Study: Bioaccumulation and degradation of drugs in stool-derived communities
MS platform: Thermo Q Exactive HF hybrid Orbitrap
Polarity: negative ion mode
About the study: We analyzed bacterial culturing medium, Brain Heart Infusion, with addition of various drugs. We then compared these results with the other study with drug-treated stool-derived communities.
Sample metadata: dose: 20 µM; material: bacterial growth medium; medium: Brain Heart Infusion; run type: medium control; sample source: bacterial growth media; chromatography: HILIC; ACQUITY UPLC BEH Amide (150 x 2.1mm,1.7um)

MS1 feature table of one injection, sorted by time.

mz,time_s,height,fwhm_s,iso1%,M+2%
371.230,143,4.0e5,3,-,-
395.167,143,3.8e5,1,-,-
313.114,143,3.4e5,6,-,-
501.305,143,3.1e5,2,-,-
453.236,143,2.9e5,2,-,-
324.193,143,2.7e5,3,-,-
427.256,143,2.6e5,7,-,-
615.315,143,2.5e5,2,-,-
231.098,143,2.3e5,3,-,-
286.141,143,2.2e5,2,-,-
243.146,143,1.9e5,3,-,-
429.272,143,1.7e5,3,-,-
356.124,143,1.7e5,1,-,-
483.125,143,1.6e5,2,-,-
413.241,143,1.5e5,3,-,-
508.215,143,1.4e5,2,-,-
159.029,143,1.4e5,5,-,-
366.125,143,1.4e5,3,-,-
427.176,144,1.3e6,2,-,-
174.040,144,1.1e6,2,9,-
279.135,144,7.9e5,3,-,-
393.200,144,5.3e5,2,-,-
399.164,144,5.2e5,2,-,-
241.094,144,5.1e5,4,-,-
387.150,144,4.0e5,2,-,-
211.072,144,2.1e5,4,-,-
440.252,144,1.8e5,7,-,-
445.170,144,1.6e5,2,-,-
264.055,144,1.5e5,3,-,-
334.076,144,1.3e5,2,-,-
188.056,144,8.5e5,6,-,-
367.154,144,3.3e5,1,-,-
298.177,144,2.4e5,5,-,-
525.305,144,1.8e5,3,-,-
420.235,144,1.6e5,2,-,-
574.336,144,1.5e6,4,35,7
190.928,144,7.4e5,7,-,-
226.131,144,6.6e5,3,-,-
119.059,144,4.8e5,5,-,-
146.938,144,4.4e5,7,-,-
